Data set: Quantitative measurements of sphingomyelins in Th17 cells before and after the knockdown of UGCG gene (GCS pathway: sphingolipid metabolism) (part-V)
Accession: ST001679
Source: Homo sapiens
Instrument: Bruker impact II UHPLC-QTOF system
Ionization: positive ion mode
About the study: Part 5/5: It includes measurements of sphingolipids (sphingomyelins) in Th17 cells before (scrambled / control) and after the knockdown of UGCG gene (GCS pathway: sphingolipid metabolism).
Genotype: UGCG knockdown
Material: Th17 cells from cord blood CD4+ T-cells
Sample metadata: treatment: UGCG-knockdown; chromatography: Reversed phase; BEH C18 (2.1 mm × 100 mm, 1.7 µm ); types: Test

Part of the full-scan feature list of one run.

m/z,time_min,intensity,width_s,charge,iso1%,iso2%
378.311,5.19,1.1e3,5,-,-,-
871.174,5.19,1.1e3,3,1,68,68
355.281,5.19,7.7e2,6,-,-,-
340.354,5.20,4.6e3,4,1,25,-
362.336,5.20,9.7e2,4,-,-,-
659.424,5.20,9.4e2,7,1,58,-
421.305,5.20,8.6e2,8,-,-,-
636.783,5.20,9.4e2,10,-,-,-
764.540,5.21,1.5e3,8,2,88,-
543.401,5.21,8.6e2,3,-,-,-
626.211,5.22,4.3e3,4,1,65,48
923.641,5.22,9.0e2,9,2,84,-
685.437,5.22,8.4e2,7,1,62,-
742.527,5.23,1.3e3,9,2,93,-
536.402,5.23,9.0e2,4,-,-,-
537.408,5.23,7.3e2,2,-,-,-
302.141,5.23,6.9e2,138,-,-,-
750.558,5.25,1.9e3,5,1,49,-
754.533,5.25,1.9e3,7,1,61,-
306.035,5.25,9.1e2,24,-,-,-
776.574,5.26,4.3e3,6,1,47,14
607.431,5.26,1.1e3,8,-,-,-
621.773,5.26,7.9e2,12,3,116,-
585.354,5.27,4.4e3,4,1,33,24
1194.801,5.27,4.3e3,4,1,78,34
836.457,5.27,2.9e3,5,1,44,14
902.129,5.27,1.3e3,6,2,56,-
1199.758,5.27,9.6e2,4,1,86,-
721.017,5.27,8.9e2,8,2,64,-
256.903,5.27,8.2e2,78,-,-,-
737.577,5.27,8.2e2,5,-,-,-
310.048,5.27,7.8e2,38,-,-,-
768.472,5.28,2.4e3,3,-,-,-
780.547,5.28,2.0e3,6,1,53,-
852.431,5.28,1.8e3,5,1,52,-
740.424,5.28,1.5e3,4,1,47,62
564.425,5.28,1.4e3,4,1,43,-
710.609,5.28,1.1e3,7,1,60,-
784.446,5.28,8.3e2,5,1,42,-
593.326,5.28,8.0e2,4,-,-,-
589.456,5.29,1.1e3,4,1,47,-
565.469,5.29,9.8e2,12,-,-,-
901.628,5.30,9.2e2,10,1,80,-
688.517,5.30,7.1e2,35,-,-,-
697.520,5.31,1.8e3,4,-,-,-
766.439,5.31,1.8e3,9,1,67,-
744.476,5.31,1.6e3,9,-,-,-
720.515,5.31,1.2e3,8,-,-,-
795.490,5.31,1.1e3,8,-,-,-
880.117,5.31,1.0e3,9,-,-,-
863.476,5.31,1.0e3,10,-,-,-
879.450,5.31,7.5e2,9,-,-,-
713.494,5.31,1.4e3,6,1,55,-
698.503,5.31,1.0e3,7,-,-,-
810.460,5.31,7.3e2,9,-,-,-
769.440,5.31,6.9e2,8,-,-,-
711.505,5.32,9.2e2,6,-,-,-
242.878,5.33,1.1e3,32,-,-,-
427.389,5.33,8.6e2,5,-,-,-
862.618,5.33,7.1e2,5,1,71,-
700.564,5.33,7.0e2,4,-,-,-
521.337,5.34,4.2e3,5,1,37,48
773.611,5.34,1.6e3,6,1,46,-
806.564,5.34,1.6e3,6,1,57,-
805.607,5.34,1.2e3,8,-,-,-
879.615,5.34,1.2e3,9,1,63,-
803.593,5.34,9.7e2,13,-,-,-
701.554,5.35,4.0e3,6,1,52,-
537.531,5.35,1.3e3,5,-,-,-
488.354,5.35,7.7e2,38,-,-,-
485.299,5.36,3.2e3,4,-,-,-
469.326,5.36,1.3e3,6,-,-,-
481.397,5.36,6.9e2,4,-,-,-
878.446,5.37,1.7e3,9,-,-,-
421.283,5.37,9.2e2,5,-,-,-
622.430,5.37,7.1e2,8,-,-,-
862.473,5.37,2.3e3,9,-,-,-
794.486,5.37,2.0e3,8,-,-,-
621.423,5.37,1.0e3,6,-,-,-
442.400,5.37,9.2e2,6,-,-,-
564.247,5.38,5.0e3,5,1,48,38
562.563,5.38,2.6e3,5,1,55,-
707.527,5.38,2.2e3,10,-,-,-
802.590,5.38,1.8e3,8,-,-,-
888.488,5.38,1.4e3,8,1,49,-
904.462,5.38,9.3e2,10,1,52,-
676.488,5.38,7.6e2,14,-,-,-
276.193,5.38,7.0e2,41,-,-,-
768.489,5.39,4.9e3,10,1,45,20
738.501,5.39,1.5e3,5,1,68,25
857.602,5.39,1.2e3,10,2,110,-
428.386,5.39,1.2e3,5,-,-,-
820.501,5.39,1.1e3,10,-,-,-
667.481,5.39,1.0e3,5,-,-,-
933.767,5.40,3.8e3,4,1,65,24
752.515,5.40,3.7e3,9,1,50,-
792.457,5.40,1.5e3,13,1,49,-
915.756,5.40,1.2e3,4,1,73,-
600.502,5.40,7.0e2,5,-,-,-
758.553,5.41,2.2e3,13,-,-,-
